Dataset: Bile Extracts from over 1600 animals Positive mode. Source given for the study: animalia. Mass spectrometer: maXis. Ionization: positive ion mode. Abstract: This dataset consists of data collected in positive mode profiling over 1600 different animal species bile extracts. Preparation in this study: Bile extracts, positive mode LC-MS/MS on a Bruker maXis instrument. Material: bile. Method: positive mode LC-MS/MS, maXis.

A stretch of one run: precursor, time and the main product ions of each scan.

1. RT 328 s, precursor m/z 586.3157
<peaks>
(169.9778,10)
(227.1832,5)
(255.2052,6)
(338.9339,4)
(584.1586,6)
(584.2604,9)
(584.3044,16)
(586.3190,100)
</peaks>

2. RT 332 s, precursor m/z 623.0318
<peaks>
(125.9972,5)
(247.9319,4)
(269.9405,7)
(287.9470,5)
(289.9454,8)
(290.9238,3)
(291.9321,5)
(292.9274,3)
(309.9549,5)
(311.9437,4)
(329.9554,7)
(331.9511,9)
(349.9642,4)
(351.9573,11)
(352.9461,4)
(353.9558,6)
(373.9664,7)
(391.9692,4)
(393.9688,26)
(395.9648,6)
(411.9708,3)
(413.9780,19)
(414.9658,3)
(415.9706,18)
(416.9582,5)
(455.9872,19)
(457.9896,8)
(475.9931,26)
(477.9909,41)
(478.9896,6)
(495.9985,3)
(540.0057,100)
(541.0081,15)
(558.0135,28)
(559.0203,6)
(623.0303,99)
</peaks>

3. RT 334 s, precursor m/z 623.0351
<peaks>
(125.9961,3)
(168.0048,3)
(247.9326,4)
(269.9382,4)
(289.9419,9)
(292.9323,4)
(309.9494,4)
(311.9491,4)
(331.9551,11)
(333.9467,6)
(349.9589,4)
(351.9590,7)
(352.9500,4)
(353.9614,6)
(371.9733,4)
(373.9632,6)
(393.9713,22)
(395.9655,3)
(413.9756,16)
(414.9659,4)
(415.9742,23)
(455.9275,3)
(455.9830,22)
(457.9825,7)
(475.9918,25)
(477.9879,35)
(478.9823,6)
(539.9064,6)
(540.0047,100)
(541.0141,12)
(558.0135,35)
(559.0200,4)
(623.0333,84)
</peaks>

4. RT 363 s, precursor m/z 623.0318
<peaks>
(125.9981,3)
(245.9365,3)
(269.9395,4)
(287.9486,8)
(289.9460,7)
(290.9275,6)
(291.9413,5)
(309.9504,4)
(329.9606,3)
(331.9533,10)
(333.9387,4)
(351.9574,8)
(352.9327,3)
(352.9555,3)
(353.9524,4)
(371.9754,3)
(373.9648,5)
(391.9754,4)
(393.9731,24)
(395.9723,6)
(413.9739,16)
(415.9665,11)
(416.9586,4)
(455.9904,21)
(456.9761,3)
(457.9805,5)
(476.0000,23)
(477.0013,3)
(477.9893,39)
(478.9845,6)
(494.0067,3)
(540.0051,100)
(541.0089,12)
(558.0164,31)
(559.0049,4)
(623.0345,87)
</peaks>

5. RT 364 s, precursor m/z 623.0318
<peaks>
(125.9988,5)
(204.9738,4)
(245.9430,4)
(247.9351,4)
(269.9381,4)
(287.9443,4)
(289.9452,7)
(290.9305,7)
(292.9287,4)
(309.9506,5)
(311.9505,5)
(331.9579,13)
(333.9528,4)
(349.9534,4)
(351.9569,10)
(353.9434,4)
(353.9652,4)
(373.9604,5)
(391.9678,4)
(393.9702,23)
(394.9727,4)
(395.9694,4)
(411.9828,4)
(413.9694,13)
(415.9735,19)
(416.9621,5)
(455.9846,23)
(457.9779,7)
(475.9886,22)
(477.9888,37)
(478.9929,8)
(540.0078,100)
(541.0060,15)
(558.0154,35)
(559.0063,6)
(623.0282,73)
</peaks>

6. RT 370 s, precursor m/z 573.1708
<peaks>
(105.0729,3)
(135.1169,3)
(149.0636,4)
(176.0454,3)
(184.0745,29)
(185.0806,4)
(205.1707,3)
(233.0862,12)
(304.9705,3)
(319.1253,3)
(337.1060,3)
(381.0555,3)
(381.0941,9)
(451.1352,5)
(573.1741,100)
</peaks>

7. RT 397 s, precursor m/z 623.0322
<peaks>
(125.9951,3)
(204.9769,4)
(247.9397,4)
(269.9415,6)
(274.9318,4)
(287.9509,5)
(289.9426,8)
(290.9304,5)
(291.9409,5)
(309.9528,4)
(311.9533,4)
(331.9582,12)
(333.9505,4)
(349.9639,6)
(351.9645,9)
(353.9586,7)
(371.9648,4)
(373.9547,7)
(391.9826,4)
(393.9171,4)
(393.9686,17)
(395.9604,4)
(413.9780,16)
(414.9641,4)
(415.9732,12)
(455.9887,25)
(456.9966,6)
(457.9804,12)
(475.9941,24)
(477.9902,51)
(478.9903,6)
(540.0077,99)
(541.0034,11)
(558.0159,36)
(559.0223,5)
(623.0348,100)
</peaks>

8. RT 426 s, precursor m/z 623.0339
<peaks>
(168.0022,4)
(204.9781,4)
(245.9416,4)
(269.9424,3)
(274.9383,4)
(287.9505,4)
(289.9487,10)
(291.9399,5)
(292.9230,5)
(309.9545,6)
(311.9508,4)
(329.9547,5)
(331.9544,13)
(333.9477,9)
(349.9612,4)
(351.9605,12)
(352.9271,3)
(353.9537,7)
(354.9417,5)
(373.9627,5)
(391.9732,6)
(393.9706,31)
(395.9617,7)
(411.9846,4)
(413.9779,24)
(415.9697,17)
(455.9887,30)
(457.9755,6)
(475.9944,21)
(476.9910,3)
(477.9885,43)
(478.9909,7)
(540.0055,100)
(541.0025,10)
(558.0174,34)
(623.0341,84)
</peaks>

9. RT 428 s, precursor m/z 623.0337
<peaks>
(125.9978,4)
(204.9793,4)
(206.9736,3)
(248.9838,3)
(250.9147,3)
(269.9359,3)
(274.9382,5)
(287.9497,7)
(289.9192,4)
(289.9431,5)
(290.9325,6)
(291.9306,4)
(311.9500,5)
(331.9537,13)
(351.9624,8)
(352.9481,4)
(353.9506,4)
(373.9453,4)
(393.9672,14)
(395.9648,4)
(413.9818,14)
(415.9722,15)
(455.9807,18)
(457.9876,6)
(475.9934,21)
(477.8940,4)
(477.9883,36)
(478.9820,7)
(519.9968,4)
(540.0029,98)
(541.0032,16)
(558.0156,41)
(559.0212,4)
(602.0208,3)
(623.0341,100)
</peaks>

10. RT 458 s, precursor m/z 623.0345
<peaks>
(125.9975,4)
(204.9692,4)
(247.9401,4)
(267.9428,5)
(287.9410,4)
(289.9411,5)
(290.9320,5)
(291.9359,4)
(292.9291,5)
(309.9463,5)
(329.9589,4)
(331.9546,11)
(333.9453,4)
(336.9539,4)
(351.9593,6)
(352.9503,6)
(353.9564,4)
(373.9491,4)
(391.9757,5)
(393.9657,22)
(395.9579,4)
(413.9772,15)
(415.9668,10)
(416.9490,5)
(455.9879,22)
(457.9781,5)
(475.9262,4)
(475.9938,17)
(476.9837,4)
(477.9931,32)
(478.9467,5)
(478.9797,5)
(540.0083,100)
(541.0125,12)
(558.0172,25)
(623.0275,69)
</peaks>

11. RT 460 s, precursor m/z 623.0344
<peaks>
(125.9934,6)
(245.9355,5)
(247.9402,6)
(267.9419,5)
(269.9331,4)
(288.9308,4)
(289.9441,11)
(290.9297,4)
(292.9274,6)
(309.9618,5)
(311.9435,5)
(331.9575,10)
(333.9465,5)
(351.9640,12)
(353.9607,7)
(371.9678,6)
(391.9777,6)
(393.9701,23)
(395.9564,8)
(411.9804,8)
(413.9757,21)
(414.9669,6)
(415.8986,4)
(415.9741,16)
(416.9646,5)
(455.9886,18)
(457.9833,8)
(475.9976,27)
(477.9870,49)
(478.9763,5)
(540.0073,82)
(541.0074,13)
(557.9385,4)
(558.0192,49)
(559.0267,5)
(623.0339,100)
</peaks>

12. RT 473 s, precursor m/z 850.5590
<peaks>
(146.9845,32)
(147.9919,3)
(148.9866,2)
(149.0138,3)
(164.9952,4)
(184.0248,4)
(184.0766,100)
(185.0754,4)
(279.2465,2)
(467.2583,3)
(478.3231,2)
(577.4382,3)
(577.5187,10)
(578.5275,6)
(579.5285,2)
(599.5056,17)
(600.4457,3)
(600.5043,9)
(664.5394,5)
(666.5757,2)
(722.5245,2)
(723.3699,3)
(723.4934,39)
(724.4410,3)
(724.5007,7)
(725.5079,3)
(737.4999,3)
(748.5888,2)
(782.3378,3)
(782.5637,31)
(783.5778,28)
(784.5663,5)
(787.5256,3)
(788.5460,3)
(792.5901,2)
(847.6097,6)
</peaks>

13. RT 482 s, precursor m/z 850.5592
<peaks>
(111.1213,2)
(125.0025,4)
(146.9855,45)
(165.9805,2)
(184.0228,4)
(184.0771,100)
(185.0789,8)
(478.3093,5)
(577.5225,10)
(578.4310,2)
(578.5320,2)
(599.5004,23)
(600.5122,6)
(601.5010,3)
(641.5177,2)
(642.5796,2)
(643.5505,2)
(663.5103,4)
(664.5481,5)
(665.5415,3)
(723.3806,3)
(723.4947,17)
(724.5071,8)
(725.5084,2)
(782.4408,2)
(782.5723,41)
(783.5279,8)
(783.5751,20)
(788.5302,4)
(796.5676,4)
(797.6028,3)
(847.5721,3)
(847.6765,3)
(848.5941,3)
</peaks>

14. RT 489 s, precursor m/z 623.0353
<peaks>
(125.9982,6)
(182.9753,5)
(206.9730,5)
(226.9446,4)
(269.9408,6)
(271.9341,5)
(274.9345,5)
(287.9536,7)
(288.9977,4)
(289.9395,7)
(290.9129,8)
(291.9393,8)
(292.9312,4)
(331.9518,15)
(333.9585,4)
(351.9575,11)
(353.9473,4)
(353.9738,5)
(354.9320,6)
(393.9716,24)
(395.9690,7)
(411.9816,6)
(413.9765,18)
(415.9719,20)
(416.9614,4)
(455.9940,20)
(457.9485,6)
(457.9808,5)
(475.9977,27)
(476.9932,5)
(477.9878,44)
(478.9746,5)
(539.8721,6)
(540.0099,100)
(541.0084,12)
(558.0133,28)
</peaks>

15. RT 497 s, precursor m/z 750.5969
<peaks>
(125.0051,2)
(146.9860,3)
(184.0764,100)
(185.0802,10)
(186.0836,3)
(301.1348,3)
(413.2641,32)
(414.2673,13)
(415.2754,4)
(748.5786,2)
</peaks>

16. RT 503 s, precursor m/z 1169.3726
<peaks>
(146.9890,41)
(184.0237,5)
(184.0749,100)
(185.0824,5)
(196.0823,5)
(443.2905,6)
(599.4522,5)
(599.4885,7)
(599.5262,4)
(600.4990,5)
(625.5127,5)
(627.1931,5)
(723.4730,10)
(724.4604,5)
(724.5058,7)
(737.5063,12)
(739.5026,5)
(750.5140,7)
(760.6028,10)
(761.6025,8)
(773.5183,6)
(774.5293,4)
(774.5998,6)
(782.4693,9)
(782.5630,47)
(783.5649,26)
(784.5242,5)
(784.5588,7)
(796.4828,13)
(796.5801,31)
(797.5776,21)
(798.5407,4)
(798.5810,6)
(808.5737,15)
(809.5782,10)
(834.6025,6)
</peaks>

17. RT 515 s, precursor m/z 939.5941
<peaks>
(105.1186,1)
(146.9881,2)
(184.0730,2)
(185.0764,1)
(226.9269,1)
(226.9610,1)
(301.1589,1)
(305.9426,1)
(305.9865,1)
(336.9191,1)
(364.1371,1)
(466.3564,1)
(472.2250,1)
(582.2430,1)
(583.3562,1)
(591.5215,1)
(613.5046,1)
(625.5152,1)
(625.5426,1)
(661.3990,1)
(662.4108,1)
(690.5476,1)
(737.4695,1)
(737.5199,1)
(738.4568,1)
(749.5141,2)
(782.5688,1)
(796.4827,1)
(796.5827,2)
(797.5948,1)
(798.5678,1)
(808.5872,2)
(872.6115,1)
(879.7638,1)
(937.5893,2)
(939.5953,100)
</peaks>

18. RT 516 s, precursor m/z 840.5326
<peaks>
(98.9918,3)
(146.9877,10)
(184.0769,100)
(185.0789,10)
(186.0822,4)
(226.9551,3)
(599.5027,3)
(659.5331,3)
(723.4849,4)
(782.5410,7)
(783.5519,3)
(836.6479,2)
</peaks>

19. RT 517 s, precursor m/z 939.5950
<peaks>
(146.9857,18)
(184.0749,15)
(200.9610,5)
(226.9528,6)
(258.1504,3)
(305.9773,3)
(530.8591,2)
(613.5048,5)
(614.5372,2)
(625.5117,5)
(626.5095,3)
(659.5781,3)
(661.4186,3)
(737.5051,4)
(749.5099,5)
(773.4941,3)
(796.5649,5)
(796.6471,3)
(797.5463,3)
(797.5885,8)
(808.5895,5)
(809.5789,5)
(810.5826,3)
(820.5911,2)
(937.5048,3)
(937.5892,6)
(939.5972,100)
</peaks>

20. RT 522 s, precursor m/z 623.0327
<peaks>
(125.9984,6)
(200.9571,5)
(204.9781,8)
(216.9321,6)
(226.9426,6)
(243.9348,5)
(265.9500,5)
(269.9390,10)
(287.9313,5)
(290.0056,6)
(290.9151,7)
(292.9199,7)
(309.9533,7)
(311.9448,5)
(331.9602,11)
(333.9509,5)
(336.9491,6)
(349.9648,5)
(351.9611,8)
(352.9328,8)
(354.9463,5)
(393.9683,25)
(411.9617,5)
(413.9836,18)
(415.9675,19)
(455.9896,23)
(457.9884,7)
(475.9957,23)
(477.9910,47)
(478.9818,5)
(540.0065,100)
(541.0035,10)
(558.0072,30)
(559.0262,7)
(620.1170,5)
(623.0314,95)
</peaks>

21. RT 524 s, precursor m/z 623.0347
<peaks>
(204.9794,6)
(212.9312,6)
(216.9263,7)
(287.9547,6)
(289.9468,12)
(290.0075,7)
(290.9315,5)
(331.9503,7)
(340.3589,5)
(349.9489,5)
(351.9593,8)
(352.9431,5)
(353.9600,7)
(373.9630,8)
(393.9508,15)
(393.9780,20)
(395.9687,10)
(413.9834,19)
(415.9724,8)
(416.9534,5)
(455.9231,6)
(455.9897,15)
(457.9910,5)
(475.9881,18)
(477.9392,7)
(477.9874,32)
(478.9715,6)
(495.9987,5)
(540.0043,100)
(541.0203,5)
(557.9572,5)
(558.0211,32)
(620.0621,6)
(620.1146,21)
(621.1160,9)
(623.0314,78)
</peaks>

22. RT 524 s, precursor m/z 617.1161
<peaks>
(167.0551,2)
(169.0564,2)
(192.8633,2)
(224.0699,3)
(225.0643,2)
(284.8212,2)
(299.0671,5)
(331.9487,2)
(477.0119,2)
(502.6925,2)
(539.9781,2)
(614.5333,3)
(617.1210,100)
</peaks>

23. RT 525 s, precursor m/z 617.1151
<peaks>
(158.9680,3)
(184.8816,4)
(224.0710,3)
(225.0372,8)
(225.0721,4)
(226.9519,6)
(289.9568,3)
(299.0498,3)
(331.9551,3)
(333.1642,3)
(346.7797,3)
(357.2362,3)
(364.9157,4)
(383.3302,3)
(393.9595,4)
(416.0088,3)
(615.4665,4)
(615.5840,4)
(617.1210,100)
</peaks>

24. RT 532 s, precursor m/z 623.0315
<peaks>
(125.9934,9)
(204.9704,8)
(226.9539,10)
(228.9836,7)
(270.9951,7)
(289.9435,10)
(291.9379,8)
(294.9379,8)
(313.1801,27)
(314.1756,7)
(315.1848,9)
(331.9539,16)
(333.9457,10)
(336.9529,7)
(351.9620,21)
(352.8040,10)
(353.9374,6)
(393.9373,15)
(393.9738,14)
(413.9602,8)
(414.9748,13)
(415.9327,7)
(415.9698,11)
(416.9678,7)
(455.9904,16)
(476.0010,29)
(477.9875,26)
(478.9811,7)
(493.9989,7)
(539.9261,15)
(540.0059,100)
(540.9512,9)
(541.0065,6)
(553.3972,12)
(558.0101,32)
(623.0283,97)
</peaks>

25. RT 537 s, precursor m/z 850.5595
<peaks>
(125.1376,8)
(146.9867,64)
(164.9892,9)
(184.0753,100)
(201.1219,5)
(226.9548,16)
(265.2568,8)
(310.9212,8)
(406.2271,6)
(547.9211,5)
(577.5211,23)
(578.5273,10)
(599.4848,25)
(599.5096,32)
(600.4479,10)
(600.5232,13)
(601.5104,12)
(663.5442,6)
(664.5244,6)
(723.4931,48)
(724.4899,23)
(737.5158,7)
(782.4404,7)
(782.5010,15)
(782.5760,68)
(783.4946,9)
(783.5807,34)
(787.5225,5)
</peaks>

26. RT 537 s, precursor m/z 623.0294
<peaks>
(158.9687,6)
(204.9661,6)
(216.9297,13)
(226.9548,10)
(268.9874,6)
(287.9338,6)
(287.9543,5)
(291.9397,6)
(311.9509,9)
(313.1487,6)
(313.1851,11)
(329.9670,8)
(331.9510,11)
(333.9517,9)
(340.3524,11)
(351.8853,5)
(351.9553,16)
(352.9359,6)
(353.9583,6)
(393.9699,30)
(395.9728,7)
(413.9812,27)
(415.9627,11)
(415.9804,14)
(455.9822,22)
(457.9711,6)
(475.9951,29)
(477.9896,29)
(478.9884,7)
(539.8643,7)
(540.0121,100)
(540.9800,7)
(541.0098,8)
(557.9615,6)
(558.0204,29)
(623.0337,87)
</peaks>

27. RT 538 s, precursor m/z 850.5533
<peaks>
(146.9852,100)
(148.9602,5)
(151.1065,6)
(158.9666,7)
(176.9647,5)
(184.0767,81)
(185.0764,7)
(200.9524,11)
(216.9137,9)
(226.9376,11)
(226.9529,10)
(452.7330,6)
(467.2401,13)
(484.2482,5)
(575.5184,7)
(577.5121,26)
(578.4706,7)
(578.5340,7)
(599.5023,41)
(600.5062,17)
(723.3879,12)
(723.4919,37)
(724.4368,7)
(724.5009,10)
(737.4925,8)
(782.5640,60)
(783.5166,11)
(783.5674,24)
(784.4799,6)
(784.5829,14)
(792.5892,5)
(797.5914,8)
</peaks>

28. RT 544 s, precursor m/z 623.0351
<peaks>
(158.9606,10)
(200.9501,12)
(216.9209,22)
(226.9521,19)
(247.9229,8)
(287.9036,8)
(289.9490,13)
(290.9076,8)
(291.9458,12)
(311.2907,14)
(331.9364,15)
(332.9461,9)
(333.9312,8)
(340.3251,12)
(340.3579,25)
(351.9512,13)
(391.9807,9)
(393.9655,27)
(394.9665,9)
(395.9645,9)
(413.9471,11)
(413.9809,27)
(415.9709,18)
(455.9915,29)
(457.9718,8)
(476.0020,22)
(477.9563,14)
(477.9946,36)
(478.9986,14)
(539.9297,18)
(540.0067,100)
(540.9916,11)
(557.9636,8)
(558.0129,29)
(602.0193,12)
(623.0336,73)
</peaks>

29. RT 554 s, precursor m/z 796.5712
<peaks>
(111.1093,7)
(123.1304,5)
(135.0083,5)
(146.9843,100)
(149.1375,6)
(158.9682,7)
(164.9963,14)
(184.0781,63)
(184.8964,5)
(188.0049,6)
(200.9564,6)
(216.9215,10)
(218.9223,5)
(226.9510,18)
(262.9467,7)
(326.8902,5)
(395.1730,5)
(421.8864,8)
(430.8832,4)
(591.4387,5)
(591.5280,20)
(592.4925,7)
(613.4243,5)
(613.4902,31)
(614.4155,5)
(614.4974,14)
(614.5156,17)
(616.5178,5)
(737.5042,31)
(738.4168,11)
(738.4794,8)
(794.5800,6)
</peaks>

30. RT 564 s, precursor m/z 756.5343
<peaks>
(146.9859,4)
(158.9686,3)
(184.0778,100)
(185.0893,3)
(188.0114,4)
(200.9509,4)
(216.9237,12)
(226.9544,25)
(252.9602,3)
(362.9113,4)
(591.4780,3)
(622.3569,3)
(752.5579,4)
(753.5339,3)
(754.5325,4)
(754.5973,4)
</peaks>

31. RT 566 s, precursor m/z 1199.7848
<peaks>
(158.9750,1)
(796.4182,2)
(834.5762,2)
(1197.6150,2)
(1197.7585,5)
(1199.7836,100)
</peaks>

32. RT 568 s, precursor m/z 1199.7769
<peaks>
(219.1814,3)
(226.9554,11)
(725.4724,3)
(783.5630,3)
(787.5460,3)
(796.5342,5)
(838.8296,3)
(1197.7845,5)
(1199.7793,100)
</peaks>

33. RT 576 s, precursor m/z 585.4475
<peaks>
(158.9685,8)
(175.9601,4)
(176.0672,9)
(200.9437,5)
(216.9157,6)
(226.9511,14)
(242.8543,4)
(244.9504,4)
(244.9829,4)
(267.0810,4)
(291.2813,4)
(511.3615,4)
(529.3774,12)
(530.3551,4)
(530.3988,6)
(583.4189,4)
(585.4478,100)
</peaks>

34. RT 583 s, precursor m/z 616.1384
<peaks>
(158.9666,4)
(167.0588,6)
(168.0566,6)
(169.0585,4)
(216.9177,2)
(221.0838,4)
(223.0885,2)
(226.9587,2)
(227.0453,4)
(239.0885,8)
(240.0980,7)
(241.0952,10)
(242.0758,3)
(242.1073,3)
(284.0299,2)
(285.0159,5)
(285.9815,3)
(287.0157,6)
(299.0681,6)
(300.0666,5)
(301.0586,9)
(302.0669,3)
(303.0701,3)
(305.0145,3)
(346.9747,3)
(347.9409,2)
(355.0659,5)
(356.0704,7)
(357.0609,12)
(358.0734,16)
(359.0702,6)
(374.0715,3)
(416.0318,4)
(421.0034,5)
(613.4981,3)
(616.1368,100)
</peaks>

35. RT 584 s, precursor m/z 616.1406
<peaks>
(149.0476,2)
(167.0619,5)
(168.0617,2)
(169.0597,4)
(216.9279,4)
(226.0449,2)
(226.9465,4)
(239.0736,3)
(239.0956,10)
(240.1025,5)
(241.0942,6)
(243.0868,3)
(268.9978,2)
(285.0081,3)
(286.0097,4)
(287.0089,5)
(288.0120,3)
(299.0621,5)
(300.0591,6)
(301.0547,6)
(302.0020,2)
(302.0657,3)
(303.0316,2)
(304.0331,2)
(306.0276,3)
(355.0637,4)
(356.0646,5)
(357.0604,7)
(358.0691,9)
(359.0684,5)
(418.0345,3)
(420.9565,3)
(421.9928,4)
(422.9876,3)
(613.4905,3)
(616.1400,100)
</peaks>

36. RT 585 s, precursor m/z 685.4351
<peaks>
(685.1717,1)
(685.4343,100)
</peaks>

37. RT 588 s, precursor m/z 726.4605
<peaks>
(685.4340,100)
(686.4370,43)
(687.4412,10)
</peaks>

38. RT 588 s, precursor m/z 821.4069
<peaks>
(226.9573,3)
(685.2769,4)
(685.4346,100)
(686.4357,44)
(687.4404,11)
(688.4517,4)
(726.4677,2)
</peaks>

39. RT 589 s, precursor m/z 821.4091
<peaks>
(109.1029,2)
(146.9836,4)
(157.0879,3)
(158.1903,3)
(184.0792,3)
(216.9205,2)
(218.9229,2)
(226.9585,3)
(463.2267,5)
(685.2892,4)
(685.4310,100)
(686.2782,3)
(686.4355,45)
(687.3707,3)
(687.4385,16)
(688.4407,2)
(763.5110,2)
</peaks>

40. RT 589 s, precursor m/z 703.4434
<peaks>
(158.9682,14)
(216.9303,4)
(226.9530,100)
(227.9509,8)
(294.9412,11)
(362.9135,7)
(367.1718,6)
(495.2529,7)
(551.3286,10)
(701.4229,9)
(701.4982,5)
</peaks>
